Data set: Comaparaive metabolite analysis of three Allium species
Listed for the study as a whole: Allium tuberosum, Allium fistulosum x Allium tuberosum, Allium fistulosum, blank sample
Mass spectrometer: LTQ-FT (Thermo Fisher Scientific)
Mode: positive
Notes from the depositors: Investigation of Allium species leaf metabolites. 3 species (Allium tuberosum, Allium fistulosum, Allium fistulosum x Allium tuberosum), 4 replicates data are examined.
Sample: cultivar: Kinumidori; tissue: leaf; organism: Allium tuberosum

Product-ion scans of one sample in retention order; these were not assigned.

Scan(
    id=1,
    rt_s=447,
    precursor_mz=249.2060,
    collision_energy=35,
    m_z=[101.0766, 115.0564, 117.1068, 173.0867, 175.0829, 191.1346, 205.0827, 231.0283],
    h=[6, 31, 13, 100, 7, 2, 3, 8]
)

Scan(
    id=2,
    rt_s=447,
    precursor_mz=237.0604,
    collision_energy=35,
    m_z=[86.1176, 151.1646, 166.0213, 167.0980, 191.0668, 206.9420, 219.0762],
    h=[100, 4, 52, 8, 5, 2, 7]
)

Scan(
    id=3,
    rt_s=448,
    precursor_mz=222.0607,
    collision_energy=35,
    m_z=[113.0473, 152.1558, 169.0863, 186.8737, 204.1833, 204.9227],
    h=[9, 14, 10, 100, 16, 13]
)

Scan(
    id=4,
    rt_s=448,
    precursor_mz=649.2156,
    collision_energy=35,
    m_z=[325.1710, 407.3626, 441.2775, 457.3670, 471.2107, 484.1447, 493.7010, 535.3373, 557.1198, 573.4835, 604.8582, 621.6739, 626.0974, 631.1559],
    h=[100, 42, 97, 51, 55, 54, 68, 64, 63, 41, 60, 33, 41, 44]
)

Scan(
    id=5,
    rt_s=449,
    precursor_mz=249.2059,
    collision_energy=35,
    m_z=[115.0212, 116.9488, 133.0746, 173.0099, 175.0865, 202.9717, 205.0444, 217.1254, 220.8812, 230.9121],
    h=[33, 12, 2, 100, 8, 5, 4, 2, 3, 14]
)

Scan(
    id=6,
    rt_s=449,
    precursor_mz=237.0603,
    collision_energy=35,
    m_z=[86.1085, 87.1008, 151.1372, 166.0986, 167.0838, 177.0930, 180.1389, 190.8855, 219.1145, 221.0400],
    h=[100, 59, 5, 67, 6, 2, 2, 4, 6, 3]
)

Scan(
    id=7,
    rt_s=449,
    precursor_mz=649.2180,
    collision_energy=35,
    m_z=[394.9527, 434.9307, 444.8123, 459.0302, 467.2064, 474.7143, 487.0464, 546.5074, 555.1711, 558.8199, 575.7036, 577.1247, 579.0768, 586.5973],
    h=[22, 18, 18, 23, 29, 13, 32, 47, 26, 100, 25, 57, 25, 26]
)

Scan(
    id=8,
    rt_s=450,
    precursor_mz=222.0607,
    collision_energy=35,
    m_z=[113.0827, 152.1749, 169.0901, 186.8408, 204.0075, 204.9282],
    h=[9, 18, 8, 100, 12, 18]
)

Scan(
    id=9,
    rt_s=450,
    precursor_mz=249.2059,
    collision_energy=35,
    m_z=[101.0421, 115.0573, 117.1242, 173.0912, 175.0780, 202.9380, 205.0146, 231.0187],
    h=[6, 29, 12, 100, 5, 6, 6, 11]
)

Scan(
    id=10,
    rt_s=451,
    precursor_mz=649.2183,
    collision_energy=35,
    m_z=[324.9993, 410.0207, 411.3951, 476.5012, 498.7802, 502.4894, 503.3948, 514.9704, 516.9659, 519.1210, 530.7386, 562.2891, 630.9753, 632.6027],
    h=[36, 43, 40, 39, 43, 95, 66, 52, 69, 39, 62, 39, 42, 100]
)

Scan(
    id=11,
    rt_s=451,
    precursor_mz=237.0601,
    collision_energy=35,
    m_z=[86.1224, 87.1231, 151.1021, 166.1057, 167.1879, 191.0664, 219.0801],
    h=[100, 61, 4, 51, 4, 2, 3]
)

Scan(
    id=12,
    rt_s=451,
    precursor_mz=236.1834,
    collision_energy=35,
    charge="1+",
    m_z=[87.1166, 151.1949, 166.0560, 172.0907, 180.2169, 190.0558, 212.9887, 217.9601, 221.2624],
    h=[100, 4, 56, 3, 3, 3, 3, 3, 2]
)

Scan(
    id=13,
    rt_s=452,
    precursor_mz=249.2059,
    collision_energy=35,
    m_z=[101.0568, 115.1449, 117.1119, 173.0126, 175.0042, 202.9503, 204.9810, 221.0706, 231.0468],
    h=[5, 29, 18, 100, 9, 3, 4, 2, 7]
)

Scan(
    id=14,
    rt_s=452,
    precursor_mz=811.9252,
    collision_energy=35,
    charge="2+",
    m_z=[666.2141, 667.0921, 680.2714, 681.0576, 723.0073, 736.8487, 737.5699, 788.5936, 802.6620, 1066.5145, 1164.5215, 1165.5491, 1166.5673, 1222.6572],
    h=[12, 7, 40, 18, 18, 100, 32, 24, 5, 8, 7, 17, 6, 6]
)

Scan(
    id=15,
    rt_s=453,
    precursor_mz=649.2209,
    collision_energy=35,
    m_z=[285.3508, 319.3276, 324.9883, 362.6978, 429.0341, 445.0715, 457.0902, 474.6950, 501.3200, 514.5321, 516.6313, 546.9611, 630.7401, 637.3310],
    h=[22, 43, 46, 25, 27, 29, 27, 58, 77, 32, 31, 65, 100, 25]
)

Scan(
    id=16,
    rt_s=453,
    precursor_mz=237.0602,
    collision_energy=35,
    m_z=[86.0991, 87.1016, 151.0414, 166.1080, 167.1505, 190.9073, 219.0516],
    h=[100, 58, 4, 53, 5, 2, 3]
)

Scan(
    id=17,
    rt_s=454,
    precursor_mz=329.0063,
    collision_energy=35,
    m_z=[174.8035, 187.0397, 226.1827, 251.0513, 253.0164, 276.1805, 283.0906, 285.0355, 286.0175, 288.0018, 305.3631, 306.0255, 310.3345, 311.1660],
    h=[51, 16, 19, 74, 87, 15, 51, 52, 22, 100, 26, 27, 48, 87]
)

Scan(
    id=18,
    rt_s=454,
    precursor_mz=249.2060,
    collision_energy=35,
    m_z=[101.0946, 115.0550, 117.0704, 173.0522, 174.9856, 203.0433, 205.0168, 231.0126],
    h=[6, 33, 14, 100, 8, 4, 3, 11]
)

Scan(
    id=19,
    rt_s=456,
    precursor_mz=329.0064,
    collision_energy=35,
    m_z=[175.0749, 177.0294, 217.1003, 238.7938, 250.9160, 252.9090, 282.9991, 283.9336, 285.0724, 286.0728, 288.0116, 305.7711, 310.1925, 311.0751],
    h=[7, 10, 6, 6, 15, 58, 15, 8, 17, 16, 100, 11, 22, 22]
)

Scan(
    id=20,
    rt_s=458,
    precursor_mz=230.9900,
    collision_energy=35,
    m_z=[71.9389, 116.0915, 156.9905, 159.0793, 161.0657, 169.0749, 184.0024, 184.9976, 194.8823, 202.0522, 212.0802, 213.0968, 214.0782, 217.0577],
    h=[19, 29, 24, 43, 19, 27, 39, 67, 18, 39, 22, 82, 100, 20]
)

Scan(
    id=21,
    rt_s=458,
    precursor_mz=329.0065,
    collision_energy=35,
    m_z=[174.9399, 176.9896, 187.1763, 217.0638, 250.9825, 252.8864, 267.0710, 283.0699, 285.1022, 285.9296, 287.8941, 305.9219, 310.2993, 311.1040],
    h=[9, 7, 9, 5, 20, 41, 5, 13, 12, 14, 100, 11, 11, 18]
)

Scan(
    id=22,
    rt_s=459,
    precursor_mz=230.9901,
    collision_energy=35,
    m_z=[113.9338, 130.0426, 140.0700, 143.0742, 159.1518, 160.1655, 173.0611, 185.0819, 186.0796, 186.9639, 189.0438, 194.9067, 213.1346, 213.9875],
    h=[9, 17, 52, 68, 35, 32, 17, 69, 13, 47, 17, 14, 100, 36]
)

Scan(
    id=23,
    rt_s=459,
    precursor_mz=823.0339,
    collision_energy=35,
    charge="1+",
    m_z=[444.1287, 579.4747, 630.7892, 669.9830, 707.2641, 805.5515],
    h=[31, 38, 34, 53, 52, 100]
)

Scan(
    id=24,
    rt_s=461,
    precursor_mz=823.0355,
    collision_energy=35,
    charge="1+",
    m_z=[245.5130, 585.3405, 609.8798, 778.3135],
    h=[22, 100, 42, 57]
)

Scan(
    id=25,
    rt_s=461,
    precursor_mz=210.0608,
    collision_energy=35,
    m_z=[175.0401, 192.8832],
    h=[6, 100]
)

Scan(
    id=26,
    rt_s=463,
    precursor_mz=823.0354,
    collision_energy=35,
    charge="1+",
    m_z=[247.2586, 360.1874, 476.9590, 588.6356, 609.5016, 630.8491, 766.4060, 804.1988],
    h=[91, 80, 22, 38, 57, 30, 100, 85]
)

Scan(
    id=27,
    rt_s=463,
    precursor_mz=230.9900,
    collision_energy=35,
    m_z=[70.0663, 116.1194, 141.8751, 158.8891, 167.8627, 183.8290, 185.1118, 186.2206, 186.9707, 198.9728, 203.2192, 212.9827, 214.2423, 217.0193],
    h=[7, 22, 6, 50, 5, 11, 46, 14, 9, 9, 27, 100, 34, 7]
)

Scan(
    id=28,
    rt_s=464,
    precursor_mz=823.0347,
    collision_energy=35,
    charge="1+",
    m_z=[395.2178, 443.9152, 618.5989, 732.0638, 742.9133, 786.6854, 813.7092],
    h=[20, 17, 24, 7, 100, 14, 39]
)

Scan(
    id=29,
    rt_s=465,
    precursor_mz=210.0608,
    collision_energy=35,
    m_z=[174.9576, 192.9427],
    h=[5, 100]
)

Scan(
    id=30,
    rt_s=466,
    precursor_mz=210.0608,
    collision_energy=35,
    m_z=[175.0797, 192.8848],
    h=[5, 100]
)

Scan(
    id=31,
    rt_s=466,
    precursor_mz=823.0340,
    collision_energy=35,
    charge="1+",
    m_z=[540.6226, 612.8016, 630.7802, 677.8350, 725.0104, 805.5588],
    h=[14, 61, 100, 30, 28, 66]
)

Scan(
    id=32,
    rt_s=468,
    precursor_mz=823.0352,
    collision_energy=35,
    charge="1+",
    m_z=[544.4019, 677.1422, 786.6613],
    h=[81, 76, 100]
)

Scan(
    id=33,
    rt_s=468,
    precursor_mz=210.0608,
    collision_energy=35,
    m_z=[174.9879, 192.9430],
    h=[6, 100]
)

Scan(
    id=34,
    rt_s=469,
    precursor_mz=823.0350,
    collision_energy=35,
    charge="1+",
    m_z=[477.1323, 609.2497, 805.2004],
    h=[26, 75, 100]
)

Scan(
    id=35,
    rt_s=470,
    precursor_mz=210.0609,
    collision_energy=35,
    m_z=[175.0729, 192.8959],
    h=[5, 100]
)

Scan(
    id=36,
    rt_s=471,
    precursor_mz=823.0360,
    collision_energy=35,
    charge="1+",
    m_z=[244.0185, 583.2777, 609.2990, 630.9190, 675.1802, 748.1917, 805.7848],
    h=[28, 100, 57, 50, 72, 61, 96]
)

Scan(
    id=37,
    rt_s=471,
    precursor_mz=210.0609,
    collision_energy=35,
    m_z=[175.0105, 192.9241],
    h=[6, 100]
)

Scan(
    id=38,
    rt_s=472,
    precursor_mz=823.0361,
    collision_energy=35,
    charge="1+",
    m_z=[443.9798, 497.0527, 586.7380, 631.0615, 790.3550],
    h=[27, 25, 100, 42, 44]
)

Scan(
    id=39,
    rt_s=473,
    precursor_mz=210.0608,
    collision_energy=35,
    m_z=[175.0255, 192.9180],
    h=[5, 100]
)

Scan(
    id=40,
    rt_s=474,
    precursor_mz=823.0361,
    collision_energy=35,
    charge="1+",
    m_z=[249.2810, 610.4323, 631.5786, 761.0380],
    h=[86, 36, 36, 100]
)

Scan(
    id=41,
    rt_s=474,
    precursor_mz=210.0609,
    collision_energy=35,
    m_z=[175.0016, 192.9273],
    h=[5, 100]
)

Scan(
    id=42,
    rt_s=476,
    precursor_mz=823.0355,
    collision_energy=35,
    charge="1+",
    m_z=[451.9554, 492.3961, 538.7124, 630.7589, 682.7853, 691.2009],
    h=[27, 32, 100, 32, 35, 64]
)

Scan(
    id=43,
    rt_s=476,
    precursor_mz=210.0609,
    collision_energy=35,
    m_z=[174.9948, 192.8991],
    h=[6, 100]
)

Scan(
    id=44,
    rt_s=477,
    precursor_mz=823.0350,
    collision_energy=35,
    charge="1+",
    m_z=[550.5414, 583.2639, 800.7023],
    h=[47, 20, 100]
)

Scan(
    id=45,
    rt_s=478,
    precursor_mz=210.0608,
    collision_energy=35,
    m_z=[175.0276, 192.8802],
    h=[4, 100]
)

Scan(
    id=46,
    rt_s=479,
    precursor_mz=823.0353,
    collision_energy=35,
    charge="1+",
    m_z=[396.2672, 534.8303, 765.4968, 804.0489, 808.7927],
    h=[35, 10, 100, 53, 26]
)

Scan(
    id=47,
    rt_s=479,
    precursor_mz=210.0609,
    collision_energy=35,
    m_z=[174.9707, 192.9222],
    h=[6, 100]
)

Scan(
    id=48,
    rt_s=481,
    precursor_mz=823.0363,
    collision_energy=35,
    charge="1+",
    m_z=[481.4043, 623.0772],
    h=[100, 67]
)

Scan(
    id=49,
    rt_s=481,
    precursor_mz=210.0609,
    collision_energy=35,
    m_z=[175.0395, 192.8722],
    h=[6, 100]
)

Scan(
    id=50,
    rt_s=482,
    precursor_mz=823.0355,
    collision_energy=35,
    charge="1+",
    m_z=[391.1863, 459.1823, 577.4496, 583.6929, 584.5146, 609.2505, 707.5768, 779.5432, 804.9395],
    h=[61, 22, 49, 29, 30, 100, 46, 22, 29]
)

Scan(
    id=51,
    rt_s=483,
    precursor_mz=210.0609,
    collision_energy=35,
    m_z=[174.9804, 192.8998],
    h=[6, 100]
)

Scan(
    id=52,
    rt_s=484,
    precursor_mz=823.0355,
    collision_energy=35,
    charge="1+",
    m_z=[285.8787, 395.2360, 512.2982, 631.1010, 633.2540, 706.4236, 740.0922, 778.5681, 790.5394, 804.2324, 805.1469],
    h=[38, 19, 60, 28, 53, 12, 100, 19, 12, 61, 82]
)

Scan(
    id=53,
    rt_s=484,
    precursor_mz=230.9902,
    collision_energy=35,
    m_z=[142.8133, 159.0222, 165.9418, 170.9782, 175.0458, 183.9526, 184.9511, 187.2232, 188.1644, 190.1077, 199.0075, 201.9612, 212.9068, 214.0997],
    h=[22, 66, 13, 39, 29, 31, 13, 23, 18, 15, 18, 12, 100, 54]
)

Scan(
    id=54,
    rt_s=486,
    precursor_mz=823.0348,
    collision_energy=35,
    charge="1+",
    m_z=[428.2610, 491.1632, 611.0844, 659.0350, 738.7754],
    h=[41, 9, 29, 63, 100]
)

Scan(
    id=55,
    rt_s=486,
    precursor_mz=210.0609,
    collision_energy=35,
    m_z=[174.9695, 192.8845],
    h=[5, 100]
)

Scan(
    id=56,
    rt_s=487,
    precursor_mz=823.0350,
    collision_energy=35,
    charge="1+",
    m_z=[630.6987, 631.4943, 718.6649, 734.7172, 790.6355, 805.1646],
    h=[100, 18, 62, 11, 53, 42]
)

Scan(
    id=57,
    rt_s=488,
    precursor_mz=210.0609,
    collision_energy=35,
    m_z=[175.0593, 192.9284],
    h=[6, 100]
)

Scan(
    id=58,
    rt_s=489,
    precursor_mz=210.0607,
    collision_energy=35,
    m_z=[175.0291, 192.8811],
    h=[6, 100]
)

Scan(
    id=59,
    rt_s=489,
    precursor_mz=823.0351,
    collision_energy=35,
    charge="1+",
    m_z=[521.3820, 609.5515, 630.9364, 658.6210, 742.3824, 780.9503, 804.2541],
    h=[37, 54, 73, 22, 62, 100, 44]
)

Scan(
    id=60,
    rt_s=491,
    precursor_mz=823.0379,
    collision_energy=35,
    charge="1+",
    m_z=[441.9438, 621.1158, 631.2673, 683.2691, 725.1890, 778.2988, 803.7134, 804.6916],
    h=[12, 13, 100, 78, 46, 27, 45, 32]
)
